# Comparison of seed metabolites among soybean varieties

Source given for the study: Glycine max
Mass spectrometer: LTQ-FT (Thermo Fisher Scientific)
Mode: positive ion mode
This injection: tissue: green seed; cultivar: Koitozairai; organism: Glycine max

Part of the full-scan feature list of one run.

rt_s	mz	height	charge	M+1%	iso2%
1298	789.281	5.0e4	1	30	-
1298	433.100	2.9e4	1	14	-
1298	216.554	9.4e3	-	-	-
1300	216.553	7.7e3	-	-	-
1303	711.213	3.3e4	1	29	-
1305	521.129	2.9e4	-	-	-
1320	741.224	1.3e4	-	-	-
1323	503.119	2.0e4	1	17	-
1325	639.155	3.4e4	1	28	18
1325	656.182	2.2e4	1	20	-
1333	1107.560	1.1e4	-	-	-
1333	505.134	1.1e4	-	-	-
1336	235.180	1.4e4	-	-	-
1338	667.224	1.2e4	-	-	-
1341	1137.571	3.8e4	1	60	21
1341	609.145	3.6e4	1	20	-
1341	626.172	1.3e4	1	19	-
1349	435.129	1.0e4	-	-	-
1349	572.234	9.0e3	-	-	-
1351	589.192	1.6e4	1	46	-
1351	784.552	7.2e3	-	-	-
1354	624.229	1.2e4	1	28	-
1357	609.281	3.0e4	-	-	-
1357	810.416	1.6e4	1	39	-
1357	784.753	1.3e4	-	-	-
1357	773.348	7.9e3	-	-	-
1362	579.135	1.4e4	1	51	-
1362	641.173	7.1e3	-	-	-
1365	378.035	1.4e4	1	35	-
1367	862.465	7.8e4	1	37	-
1367	440.249	6.6e4	1	14	-
1367	1078.400	5.4e4	1	51	-
1367	845.439	2.4e4	-	-	-
1367	1118.723	2.0e4	1	66	23
1367	423.223	1.7e4	1	33	-
1367	1061.371	1.5e4	1	53	-
1367	395.191	1.2e4	-	-	-
1367	440.258	1.0e4	-	-	-
1369	639.155	7.2e4	1	30	13
1369	656.182	6.6e4	1	20	3
1369	433.098	4.1e4	1	11	-
1369	657.166	2.1e4	1	35	11
1369	1277.306	1.9e4	1	73	36
1369	621.145	1.4e4	1	18	-
1369	1294.333	1.3e4	1	57	-
1369	1033.340	1.3e4	1	33	-
1369	415.087	1.1e4	1	38	-
1369	639.129	9.7e3	1	24	-
1372	380.032	1.1e4	-	-	-
1372	656.154	7.0e3	-	-	-
1374	1107.560	1.9e4	1	60	-
1376	1157.264	2.2e4	-	-	-
1380	378.035	1.6e4	-	-	-
1380	511.204	7.3e3	-	-	-
1382	519.095	7.4e4	1	16	4
1382	259.552	2.9e4	2	18	-
1382	259.557	2.1e4	-	-	-
1382	520.099	1.8e4	1	16	-
1382	519.070	1.2e4	-	-	-
1382	1037.149	1.1e4	1	58	32
1382	519.062	1.0e4	1	20	-
1382	259.562	7.4e3	-	-	-
1384	519.113	6.5e5	1	23	4
1384	1037.219	9.7e4	1	49	16
1384	259.554	1.8e4	2	28	-
1384	235.180	1.5e4	-	-	-
1386	609.145	3.7e4	1	24	-
1386	1127.251	2.9e4	1	60	24
1388	626.172	1.6e4	1	18	-
1396	1097.243	1.4e4	1	53	-
1396	656.182	1.1e4	1	20	-
1398	579.135	4.0e4	1	51	-
1398	596.161	3.6e4	1	34	-
1398	1157.264	1.6e4	1	55	-
1398	521.129	1.5e4	-	-	-
1398	235.180	1.5e4	-	-	-
1398	385.077	1.4e4	-	-	-
1398	561.124	1.4e4	1	28	-
1398	596.169	9.2e3	-	-	-
1402	403.087	1.6e4	-	-	-
1402	1174.290	1.4e4	-	-	-
1404	624.307	3.5e4	2	69	-
1404	743.349	2.9e4	-	-	-
1404	1247.610	2.5e4	1	78	-
1407	888.974	2.2e4	-	-	-
1407	889.376	1.4e4	-	-	-
1407	900.179	1.3e4	-	-	-
1409	785.354	5.2e4	-	-	-
1409	889.175	2.3e4	-	-	-
1409	1111.216	2.3e4	-	-	-
1409	1110.967	2.1e4	2	72	-
1409	966.468	1.8e4	2	66	-
1409	888.776	1.8e4	-	-	-
1409	1111.716	1.4e4	-	-	-
1409	784.732	1.0e4	-	-	-
1409	610.284	8.7e3	-	-	-
1409	784.379	8.1e3	3	155	-
1409	966.055	7.8e3	3	131	-
1409	980.162	7.8e3	3	97	-
1409	888.573	7.3e3	-	-	-
1410	966.435	1.8e5	2	59	-
1410	966.184	1.6e5	2	100	-
1410	773.348	1.4e5	1	9	-
1410	773.148	1.2e5	1	22	-
1410	773.549	1.2e5	1	8	-
1410	773.749	1.1e5	-	-	-
1410	784.753	9.7e4	1	13	-
1410	980.690	9.5e4	1	14	-
1410	784.954	8.7e4	-	-	-
1410	784.553	8.1e4	1	22	-
1410	980.440	8.1e4	2	98	-
1410	965.933	8.0e4	-	-	-
1410	772.948	7.2e4	1	69	-
1410	785.154	5.8e4	-	-	-
1410	981.191	4.6e4	-	-	-
1410	784.353	3.5e4	-	-	-
1410	980.189	3.4e4	-	-	-
1410	773.108	1.9e4	-	-	-
1410	1287.914	1.5e4	3	188	-
1410	773.575	1.5e4	-	-	-
1410	966.750	1.4e4	-	-	-
1410	784.575	1.3e4	3	74	-
1410	784.776	1.3e4	-	-	-
1410	772.907	1.2e4	2	55	-
1410	980.627	1.2e4	-	-	-
1410	980.409	1.1e4	2	69	-
1410	981.009	1.1e4	-	-	-
1410	539.615	1.1e4	-	-	-
1410	269.811	9.4e3	-	-	-
1410	966.872	9.1e3	-	-	-
1410	1306.919	9.0e3	-	-	-
1410	980.976	8.9e3	-	-	-
1410	359.750	8.6e3	-	-	-
1410	215.850	8.4e3	-	-	-
1410	1307.588	8.3e3	-	-	-
1410	967.223	7.4e3	-	-	-
1412	1081.485	4.7e4	-	-	-
1412	865.188	3.7e4	-	-	-
1412	865.788	2.2e4	-	-	-
1412	1095.494	1.0e4	2	123	-
1412	773.123	1.0e4	1	37	-
1412	1118.747	7.3e3	-	-	-
1414	865.387	3.9e4	-	-	-
1414	865.588	3.3e4	-	-	-
1414	1081.234	3.0e4	2	111	-
1414	1081.985	2.2e4	-	-	-
1414	877.193	1.7e4	-	-	-
1414	876.591	1.6e4	-	-	-
1414	876.993	1.5e4	-	-	-
1414	864.987	1.4e4	-	-	-
1414	865.988	1.4e4	-	-	-
1414	1080.984	1.1e4	-	-	-
1414	1196.531	1.0e4	-	-	-
1416	478.228	2.2e4	-	-	-
1416	877.393	1.3e4	-	-	-
1418	1217.597	2.1e4	1	63	-
1420	521.130	7.8e4	1	15	-
1420	877.174	8.9e3	-	-	-
1420	877.574	8.1e3	-	-	-
1422	1215.582	1.7e4	-	-	-
1425	235.180	1.5e4	-	-	-
1427	1245.594	5.3e4	1	69	27
1427	623.300	2.6e4	2	112	-
1427	1108.565	7.3e3	-	-	-
1434	807.570	8.0e4	-	-	-
1434	848.392	2.2e4	1	46	-
1434	807.396	1.3e4	-	-	-
1434	807.526	1.3e4	-	-	-
1434	807.327	1.1e4	-	-	-
1434	605.208	1.0e4	-	-	-
1434	1008.644	8.3e3	2	117	-
1436	807.370	9.3e4	1	10	-
1436	1008.962	9.1e4	2	67	-
1436	1008.711	8.2e4	2	118	-
1436	807.170	5.7e4	1	39	-
1436	807.771	5.0e4	-	-	-
1436	1008.461	3.8e4	-	-	-
1436	807.971	3.3e4	-	-	-
1436	806.970	3.2e4	-	-	-
1436	1008.894	1.2e4	-	-	-
1436	1008.749	1.0e4	-	-	-
1436	807.726	8.4e3	-	-	-
1436	807.596	8.3e3	-	-	-
1436	1344.610	7.2e3	3	172	-
1438	1215.582	3.9e4	1	64	27
1438	945.507	2.4e4	1	45	-
1438	1337.640	2.0e4	1	78	25
1438	1008.429	8.1e3	1	80	-
1442	807.153	8.9e3	-	-	-
1451	1353.636	1.2e4	1	59	-
1451	829.350	1.1e4	1	64	-
1455	666.299	2.3e4	2	54	-
1455	1331.593	7.5e3	1	58	-
1458	1307.630	1.5e4	1	63	-
1458	915.496	7.7e3	1	64	-
1463	235.181	1.2e4	-	-	-
1473	537.124	8.8e3	-	-	-
1476	811.419	7.4e3	-	-	-
1479	1061.552	9.3e3	-	-	-
1484	695.219	2.4e4	1	35	-
